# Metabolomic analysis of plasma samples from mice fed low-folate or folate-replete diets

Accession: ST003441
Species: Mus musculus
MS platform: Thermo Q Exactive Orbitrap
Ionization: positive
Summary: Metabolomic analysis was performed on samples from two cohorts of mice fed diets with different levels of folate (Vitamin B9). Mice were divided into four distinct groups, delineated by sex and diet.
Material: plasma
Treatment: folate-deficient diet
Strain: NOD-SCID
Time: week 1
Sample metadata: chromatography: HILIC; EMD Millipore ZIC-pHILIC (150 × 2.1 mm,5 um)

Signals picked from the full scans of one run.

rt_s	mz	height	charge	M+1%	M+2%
259	545.343	8.2e4	-	-	-
259	234.185	8.0e4	-	-	-
259	174.076	7.5e4	-	-	-
260	90.066	3.6e5	-	-	-
260	115.075	1.1e5	-	-	-
260	195.088	8.0e4	-	-	-
261	190.098	1.4e5	-	-	-
261	212.179	1.3e5	-	-	-
261	242.113	1.3e5	-	-	-
261	445.165	8.5e4	-	-	-
261	118.094	7.7e4	-	-	-
261	97.040	7.6e4	-	-	-
262	85.076	4.8e5	-	-	-
262	84.508	3.8e5	-	-	-
262	98.071	3.4e5	-	-	-
262	212.080	1.2e5	-	-	-
262	140.047	1.1e5	-	-	-
262	81.045	1.1e5	-	-	-
262	798.397	7.2e4	-	-	-
264	840.398	1.5e5	-	-	-
264	250.988	1.0e5	-	-	-
264	210.112	8.9e4	-	-	-
264	141.066	8.4e4	-	-	-
264	462.146	8.3e4	-	-	-
264	251.047	7.8e4	-	-	-
264	87.622	7.6e4	-	-	-
264	183.102	7.4e4	-	-	-
265	212.013	1.7e5	-	-	-
266	212.091	7.6e5	-	-	-
266	136.062	4.2e5	-	-	-
266	92.602	1.1e5	-	-	-
266	359.265	7.9e4	-	-	-
266	619.163	7.2e4	-	-	-
267	176.152	1.2e5	-	-	-
267	173.117	1.0e5	-	-	-
267	218.134	9.7e4	-	-	-
267	170.093	7.4e4	-	-	-
268	217.118	4.9e5	-	-	-
268	90.066	3.5e5	-	-	-
268	199.108	1.4e5	-	-	-
268	176.038	1.3e5	-	-	-
268	804.738	1.1e5	-	-	-
268	796.524	9.7e4	-	-	-
268	164.092	9.1e4	-	-	-
268	215.103	8.4e4	-	-	-
270	100.076	4.2e5	-	-	-
270	87.175	2.3e5	-	-	-
270	87.287	1.2e5	-	-	-
270	203.092	1.2e5	-	-	-
270	137.082	1.1e5	-	-	-
270	102.091	9.8e4	-	-	-
270	152.057	9.1e4	-	-	-
270	186.160	9.0e4	-	-	-
270	155.081	8.5e4	-	-	-
270	96.044	8.0e4	-	-	-
270	283.165	7.6e4	-	-	-
271	271.092	2.6e5	-	-	-
271	176.099	2.2e5	-	-	-
271	758.496	1.3e5	-	-	-
271	366.210	1.0e5	-	-	-
272	115.087	4.6e5	-	-	-
272	836.745	1.6e5	-	-	-
272	297.160	9.2e4	-	-	-
272	273.145	8.8e4	-	-	-
272	173.081	7.7e4	-	-	-
272	838.558	7.6e4	-	-	-
272	244.119	7.2e4	-	-	-
273	184.097	1.7e5	-	-	-
273	176.029	1.7e5	-	-	-
273	212.082	1.4e5	-	-	-
273	112.076	1.2e5	-	-	-
273	271.167	8.9e4	-	-	-
273	860.613	8.5e4	-	-	-
273	139.112	8.4e4	-	-	-
274	92.082	1.5e5	-	-	-
274	92.732	1.3e5	-	-	-
274	393.290	1.1e5	-	-	-
274	277.199	9.8e4	-	-	-
274	324.092	8.9e4	-	-	-
274	228.123	8.1e4	-	-	-
274	900.800	8.0e4	-	-	-
274	168.113	7.0e4	-	-	-
275	158.081	3.0e5	-	-	-
275	212.107	2.9e5	-	-	-
275	242.100	2.7e5	-	-	-
275	139.043	2.4e5	-	-	-
275	90.177	1.9e5	-	-	-
275	92.639	1.5e5	-	-	-
275	89.729	1.4e5	-	-	-
275	192.102	1.2e5	-	-	-
275	176.106	8.9e4	-	-	-
275	119.086	8.3e4	-	-	-
275	251.000	8.3e4	-	-	-
275	175.108	7.9e4	-	-	-
275	172.061	7.7e4	-	-	-
277	160.133	1.9e5	-	-	-
277	296.149	1.3e5	-	-	-
277	387.179	1.2e5	-	-	-
277	336.155	9.4e4	-	-	-
277	326.844	7.5e4	-	-	-
277	256.264	7.3e4	-	-	-
278	101.060	5.5e5	-	-	-
278	138.055	5.4e5	-	-	-
278	171.076	5.1e5	-	-	-
278	131.034	3.8e5	-	-	-
278	85.028	2.2e5	-	-	-
278	92.601	1.0e5	-	-	-
278	933.458	9.6e4	-	-	-
278	243.149	8.8e4	-	-	-
278	167.034	8.8e4	-	-	-
278	170.118	7.8e4	-	-	-
278	139.087	7.5e4	-	-	-
279	160.097	3.3e5	-	-	-
279	90.066	3.2e5	-	-	-
279	198.074	3.2e5	-	-	-
279	114.062	3.1e5	-	-	-
279	186.076	2.5e5	-	-	-
279	177.089	2.3e5	-	-	-
279	238.119	2.0e5	-	-	-
279	114.098	2.0e5	-	-	-
279	210.134	1.8e5	-	-	-
279	137.046	1.5e5	-	-	-
279	117.119	1.2e5	-	-	-
279	229.227	8.2e4	-	-	-
279	871.628	7.5e4	-	-	-
280	85.076	8.0e5	-	-	-
280	98.071	4.8e5	-	-	-
280	176.101	3.5e5	-	-	-
280	168.138	2.9e5	-	-	-
280	86.071	2.0e5	-	-	-
280	220.056	1.0e5	-	-	-
280	97.076	9.5e4	-	-	-
280	271.129	9.5e4	-	-	-
280	167.101	8.8e4	-	-	-
280	248.164	8.1e4	-	-	-
281	289.047	1.7e5	-	-	-
281	292.066	1.1e5	-	-	-
281	258.156	1.1e5	-	-	-
283	325.154	8.5e5	-	-	-
283	115.063	5.5e5	-	-	-
283	227.125	5.5e5	-	-	-
283	129.105	4.8e5	-	-	-
283	217.015	2.1e5	-	-	-
283	116.079	1.7e5	-	-	-
283	302.196	1.3e5	-	-	-
283	216.196	1.3e5	-	-	-
283	260.175	1.3e5	-	-	-
283	140.143	7.7e4	-	-	-
283	877.803	7.5e4	-	-	-
284	328.173	4.0e5	-	-	-
284	118.082	3.0e5	-	-	-
284	92.638	1.4e5	-	-	-
284	233.163	1.3e5	-	-	-
284	92.602	1.3e5	-	-	-
284	770.566	1.1e5	-	-	-
284	150.121	1.1e5	-	-	-
284	89.090	1.0e5	-	-	-
284	219.136	8.8e4	-	-	-
284	250.988	8.7e4	-	-	-
285	339.141	7.2e5	-	-	-
285	221.121	4.5e5	-	-	-
285	215.139	4.2e5	-	-	-
285	136.048	2.4e5	-	-	-
285	874.783	1.6e5	-	-	-
285	138.066	1.3e5	-	-	-
285	219.013	9.4e4	-	-	-
285	170.093	7.0e4	-	-	-
286	117.091	7.7e5	-	-	-
286	342.160	4.3e5	-	-	-
286	208.072	1.9e5	-	-	-
286	195.123	1.4e5	-	-	-
286	249.185	9.2e4	-	-	-
286	251.047	8.8e4	-	-	-
286	206.140	7.7e4	-	-	-
287	218.134	1.8e5	-	-	-
287	798.733	1.2e5	-	-	-
287	186.185	1.2e5	-	-	-
287	139.067	9.0e4	-	-	-
287	136.087	7.2e4	-	-	-
289	116.071	4.2e5	-	-	-
289	451.157	2.0e5	-	-	-
289	101.071	1.5e5	-	-	-
289	163.076	1.3e5	-	-	-
289	154.086	1.2e5	-	-	-
289	245.095	1.2e5	-	-	-
289	98.984	1.1e5	-	-	-
289	271.166	1.0e5	-	-	-
289	331.002	9.2e4	-	-	-
290	112.051	1.0e6	-	-	-
290	193.083	2.8e5	-	-	-
290	202.108	2.8e5	-	-	-
290	134.027	2.0e5	-	-	-
290	437.170	1.8e5	-	-	-
290	215.103	1.1e5	-	-	-
290	116.034	1.1e5	-	-	-
290	208.108	9.8e4	-	-	-
290	336.193	8.2e4	-	-	-
290	219.174	8.0e4	-	-	-
291	87.175	2.4e5	-	-	-
292	90.177	1.8e5	-	-	-
292	171.063	1.8e5	-	-	-
292	248.064	1.3e5	-	-	-
292	189.149	1.3e5	-	-	-
292	237.087	8.3e4	-	-	-
293	168.069	5.1e5	-	-	-
293	84.508	3.8e5	-	-	-
293	166.107	3.4e5	-	-	-
293	163.042	3.0e5	-	-	-
293	245.150	2.2e5	-	-	-
293	87.063	2.2e5	-	-	-
293	212.177	2.1e5	-	-	-
293	154.044	2.1e5	-	-	-
293	89.729	1.5e5	-	-	-
293	182.030	1.1e5	-	-	-
293	183.102	9.3e4	-	-	-
293	88.039	8.2e4	-	-	-
293	87.623	8.0e4	-	-	-
294	144.138	7.3e5	-	-	-
294	187.126	5.2e5	-	-	-
294	158.118	3.4e5	-	-	-
294	168.150	1.3e5	-	-	-
294	92.713	8.5e4	-	-	-
294	208.155	7.5e4	-	-	-
296	131.049	8.4e5	-	-	-
296	149.081	6.9e5	-	-	-
296	241.155	5.1e5	1	26	-
296	212.087	4.2e5	-	-	-
296	298.114	4.2e5	-	-	-
296	90.066	4.0e5	-	-	-
296	113.060	3.6e5	-	-	-
296	113.035	2.2e5	-	-	-
296	884.444	1.9e5	-	-	-
296	92.082	1.7e5	-	-	-
296	92.732	1.6e5	-	-	-
296	843.404	1.6e5	-	-	-
296	87.287	1.6e5	-	-	-
296	83.049	1.5e5	-	-	-
296	346.132	1.4e5	-	-	-
296	371.315	1.2e5	-	-	-
296	236.917	1.2e5	-	-	-
296	228.123	1.0e5	-	-	-
296	277.199	9.8e4	-	-	-
297	84.285	1.1e6	-	-	-
297	181.053	8.3e5	-	-	-
297	83.060	6.9e5	-	-	-
297	152.047	6.0e5	-	-	-
297	84.620	1.9e5	-	-	-
297	90.055	1.3e5	-	-	-
297	115.095	1.1e5	-	-	-
297	120.066	1.0e5	-	-	-
297	89.953	7.3e4	-	-	-
298	166.079	4.6e5	-	-	-
298	120.087	2.6e5	-	-	-
298	841.067	1.9e5	-	-	-
298	89.729	1.6e5	-	-	-
298	212.015	1.5e5	-	-	-
298	394.189	1.4e5	-	-	-
298	568.339	1.1e5	-	-	-
298	213.160	9.1e4	-	-	-
298	156.102	8.9e4	-	-	-
298	87.623	8.5e4	-	-	-
299	98.071	5.3e5	-	-	-
299	230.158	3.6e5	-	-	-
299	166.142	3.0e5	-	-	-
299	804.069	2.5e5	-	-	-
299	359.265	1.9e5	-	-	-
299	122.071	1.7e5	-	-	-
299	176.175	1.5e5	-	-	-
299	151.097	1.4e5	-	-	-
299	279.134	1.2e5	-	-	-
300	146.118	8.0e5	-	-	-
300	158.090	6.7e5	-	-	-
300	190.086	4.7e5	-	-	-
300	120.115	3.1e5	-	-	-
300	548.297	3.0e5	-	-	-
300	119.073	1.9e5	-	-	-
300	830.085	1.8e5	-	-	-
300	404.218	1.6e5	-	-	-
300	689.558	1.4e5	-	-	-
300	215.103	1.1e5	-	-	-
300	184.069	1.1e5	-	-	-
300	366.210	1.0e5	-	-	-
302	883.777	9.6e5	-	-	-
302	90.066	4.5e5	-	-	-
302	93.070	3.2e5	-	-	-
302	87.175	2.9e5	-	-	-
302	87.063	2.7e5	-	-	-
302	114.073	2.6e5	-	-	-
302	84.620	2.3e5	-	-	-
302	92.676	1.8e5	-	-	-
302	89.729	1.7e5	-	-	-
302	174.107	1.6e5	-	-	-
302	92.732	1.6e5	-	-	-
302	830.746	1.3e5	-	-	-
302	788.668	1.2e5	-	-	-
302	420.332	1.0e5	-	-	-
302	92.844	9.2e4	-	-	-
302	154.086	8.9e4	-	-	-
302	251.000	8.8e4	-	-	-
302	421.200	8.6e4	-	-	-
303	886.116	6.8e5	3	129	-
303	140.079	5.9e5	-	-	-
303	884.111	5.3e5	-	-	-
303	84.508	4.8e5	-	-	-
303	193.134	3.1e5	-	-	-
303	169.084	2.9e5	-	-	-
303	92.083	2.7e5	-	-	-
303	152.108	2.3e5	-	-	-
303	90.177	2.2e5	-	-	-
303	622.067	1.9e5	-	-	-
303	92.602	1.7e5	-	-	-
303	558.323	1.7e5	-	-	-
303	89.842	1.3e5	-	-	-
303	269.035	1.3e5	-	-	-
303	796.523	1.2e5	-	-	-
303	198.113	1.2e5	-	-	-
303	165.076	1.1e5	-	-	-
303	148.076	9.9e4	-	-	-
304	207.113	3.6e5	-	-	-
304	144.081	3.3e5	-	-	-
304	91.054	3.0e5	-	-	-
304	107.049	2.9e5	-	-	-
304	210.050	2.8e5	-	-	-
304	166.031	2.4e5	-	-	-
304	798.732	2.0e5	-	-	-
304	823.075	1.7e5	-	-	-
304	885.783	1.6e5	-	-	-
304	422.184	1.6e5	-	-	-
304	110.078	1.5e5	-	-	-
304	220.077	1.5e5	-	-	-
304	87.287	1.4e5	-	-	-
304	396.168	1.3e5	-	-	-
304	546.355	1.1e5	-	-	-
304	210.113	1.1e5	-	-	-
304	244.133	9.8e4	-	-	-
304	157.087	8.8e4	-	-	-
305	166.081	5.9e5	-	-	-
305	167.084	3.3e5	-	-	-
305	129.110	3.3e5	-	-	-
305	121.078	3.1e5	-	-	-
305	217.140	2.8e5	-	-	-
305	199.116	2.8e5	-	-	-
305	77.038	2.5e5	-	-	-
305	128.108	2.4e5	-	-	-
305	215.094	2.3e5	-	-	-
305	123.964	2.2e5	-	-	-
305	933.959	1.6e5	-	-	-
305	129.143	1.6e5	-	-	-
305	798.597	1.4e5	-	-	-
305	90.290	1.1e5	-	-	-
305	227.139	9.4e4	-	-	-
305	736.574	8.6e4	-	-	-
306	103.955	4.9e5	-	-	-
306	142.086	3.0e5	-	-	-
306	129.100	2.8e5	-	-	-
306	830.413	1.4e5	-	-	-
307	120.046	3.3e5	-	-	-
307	176.106	3.2e5	-	-	-
307	129.066	2.0e5	-	-	-
307	380.174	1.3e5	-	-	-
307	98.122	1.2e5	-	-	-
307	192.102	1.1e5	-	-	-
307	79.054	9.8e4	-	-	-
307	526.377	9.7e4	-	-	-
307	183.102	9.5e4	-	-	-
307	791.624	8.7e4	-	-	-
309	933.458	2.6e5	-	-	-
309	301.139	1.6e5	-	-	-
309	176.052	1.5e5	-	-	-
309	127.098	1.4e5	-	-	-
309	87.286	1.4e5	-	-	-
309	102.091	1.2e5	-	-	-
309	884.779	1.1e5	-	-	-
309	277.199	1.0e5	-	-	-
309	92.120	9.9e4	-	-	-
309	171.117	8.6e4	-	-	-
309	87.623	8.4e4	-	-	-
310	621.814	2.5e5	-	-	-
310	804.737	2.2e5	-	-	-
310	213.113	1.8e5	-	-	-
310	89.729	1.7e5	-	-	-
310	276.180	1.3e5	-	-	-
310	792.587	1.2e5	-	-	-
311	621.564	4.4e5	-	-	-
311	212.105	4.0e5	-	-	-
311	621.063	3.5e5	-	-	-
311	212.081	1.9e5	-	-	-
311	146.081	1.8e5	-	-	-
311	247.093	1.3e5	-	-	-
311	166.123	8.9e4	-	-	-
311	393.290	8.3e4	-	-	-
312	246.134	2.1e5	-	-	-
312	147.984	1.8e5	-	-	-
312	331.002	1.0e5	-	-	-
312	156.066	9.0e4	-	-	-
312	206.140	8.7e4	-	-	-
313	194.085	5.6e5	-	-	-
313	213.160	1.2e5	-	-	-
313	139.087	1.1e5	-	-	-
313	217.107	1.1e5	-	-	-
